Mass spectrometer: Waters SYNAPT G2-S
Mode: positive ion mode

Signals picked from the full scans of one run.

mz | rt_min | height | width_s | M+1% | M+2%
603.038 | 12.73 | 5.4e2 | 1 | - | -
445.034 | 12.74 | 4.4e2 | 1 | - | -
447.028 | 12.74 | 4.0e2 | 2 | - | -
393.031 | 12.76 | 5.7e2 | 5 | - | -
1196.012 | 12.76 | 4.1e2 | 3 | - | -
1035.033 | 12.76 | 3.8e2 | 2 | - | -
908.030 | 12.76 | 3.8e2 | 3 | - | -
498.034 | 12.76 | 3.7e2 | 4 | - | -
1192.034 | 12.76 | 4.3e2 | 2 | - | -
505.022 | 12.76 | 4.0e2 | 5 | - | -
710.033 | 12.76 | 3.6e2 | 3 | - | -
714.030 | 12.78 | 6.4e2 | 3 | - | -
929.529 | 12.79 | 3.8e2 | 3 | - | -
552.035 | 12.80 | 5.1e2 | 2 | - | -
908.014 | 12.80 | 3.6e2 | 1 | - | -
336.038 | 12.81 | 3.6e2 | 4 | - | -
606.032 | 12.83 | 4.3e2 | 5 | - | -
952.042 | 12.83 | 3.8e2 | 4 | - | -
716.024 | 12.84 | 3.6e2 | 6 | - | -
711.040 | 12.84 | 4.1e2 | 8 | - | -
445.032 | 12.84 | 4.1e2 | 3 | - | -
495.038 | 12.86 | 7.3e2 | 6 | - | -
603.035 | 12.87 | 5.1e2 | 2 | - | -
931.033 | 12.87 | 4.7e2 | 1 | - | -
554.029 | 12.88 | 7.0e2 | 3 | - | -
1194.027 | 12.88 | 5.3e2 | 5 | - | -
1192.020 | 12.88 | 4.6e2 | 1 | - | -
336.037 | 12.88 | 5.8e2 | 1 | - | -
609.028 | 12.88 | 5.1e2 | 5 | - | -
717.024 | 12.89 | 4.2e2 | 2 | - | -
550.035 | 12.89 | 4.0e2 | 2 | 49 | -
552.032 | 12.90 | 6.7e2 | 8 | - | -
1196.019 | 12.90 | 5.6e2 | 1 | - | -
1194.038 | 12.92 | 5.1e2 | 2 | - | -
714.030 | 12.93 | 5.9e2 | 6 | - | -
603.030 | 12.94 | 3.7e2 | 3 | - | -
1194.020 | 12.95 | 4.2e2 | 2 | - | -
711.041 | 12.96 | 4.0e2 | 3 | - | -
552.035 | 12.96 | 4.2e2 | 4 | - | -
713.035 | 12.97 | 5.8e2 | 1 | - | -
393.033 | 13.02 | 4.6e2 | 1 | - | -
442.037 | 13.02 | 6.5e2 | 5 | - | -
445.031 | 13.04 | 3.7e2 | 9 | - | -
662.025 | 13.04 | 3.6e2 | 5 | - | -
662.032 | 13.04 | 4.7e2 | 2 | - | -
609.029 | 13.04 | 4.1e2 | 2 | - | -
660.033 | 13.05 | 5.4e2 | 2 | - | -
714.027 | 13.05 | 6.0e2 | 7 | - | -
1194.029 | 13.06 | 4.6e2 | 1 | - | -
712.033 | 13.07 | 6.5e2 | 1 | - | -
1196.024 | 13.07 | 4.6e2 | 5 | - | -
714.036 | 13.07 | 5.0e2 | 1 | - | -
605.037 | 13.07 | 6.8e2 | 1 | - | -
606.030 | 13.08 | 4.4e2 | 2 | - | -
550.035 | 13.08 | 4.2e2 | 10 | - | -
1192.034 | 13.08 | 4.2e2 | 1 | - | -
450.025 | 13.09 | 5.0e2 | 3 | - | -
1194.040 | 13.11 | 4.5e2 | 2 | - | -
505.022 | 13.11 | 4.0e2 | 6 | - | -
609.025 | 13.14 | 6.2e2 | 11 | - | -
450.028 | 13.14 | 4.3e2 | 1 | - | -
713.034 | 13.15 | 5.0e2 | 1 | - | -
658.032 | 13.16 | 5.7e2 | 6 | - | -
472.532 | 13.16 | 3.6e2 | 3 | - | -
1198.028 | 13.17 | 4.1e2 | 2 | - | -
662.027 | 13.18 | 4.3e2 | 2 | - | -
447.029 | 13.18 | 4.3e2 | 6 | - | -
875.021 | 13.19 | 6.8e2 | 1 | - | -
552.026 | 13.19 | 4.7e2 | 2 | - | -
606.031 | 13.19 | 5.2e2 | 3 | - | -
503.028 | 13.20 | 6.5e2 | 4 | - | -
709.036 | 13.20 | 4.0e2 | 2 | - | -
552.032 | 13.21 | 6.8e2 | 7 | - | -
604.033 | 13.23 | 4.5e2 | 3 | - | -
714.027 | 13.23 | 6.1e2 | 5 | - | -
554.028 | 13.24 | 5.1e2 | 5 | - | -
716.021 | 13.24 | 3.7e2 | 2 | - | -
1192.027 | 13.25 | 4.2e2 | 9 | - | -
445.033 | 13.26 | 3.5e2 | 2 | - | -
717.024 | 13.30 | 4.7e2 | 9 | - | -
660.029 | 13.30 | 5.3e2 | 6 | - | -
1198.021 | 13.30 | 4.4e2 | 6 | - | -
658.032 | 13.30 | 6.2e2 | 3 | - | -
336.036 | 13.30 | 4.4e2 | 6 | - | -
710.036 | 13.30 | 3.9e2 | 3 | - | -
725.305 | 13.31 | 6.3e2 | 4 | 25 | -
556.024 | 13.31 | 3.7e2 | 2 | - | -
150.105 | 13.32 | 4.5e2 | 6 | - | -
603.031 | 13.32 | 5.4e2 | 3 | - | -
609.030 | 13.33 | 5.4e2 | 4 | - | -
552.035 | 13.33 | 6.8e2 | 1 | - | -
336.035 | 13.33 | 4.9e2 | 1 | - | -
1192.034 | 13.35 | 4.3e2 | 3 | - | -
711.033 | 13.35 | 7.2e2 | 4 | - | -
393.030 | 13.36 | 6.0e2 | 4 | - | -
338.033 | 13.36 | 7.0e2 | 4 | - | -
495.040 | 13.36 | 6.7e2 | 5 | - | -
603.035 | 13.37 | 4.6e2 | 3 | - | -
552.031 | 13.37 | 6.6e2 | 3 | - | -
717.025 | 13.37 | 4.6e2 | 3 | - | -
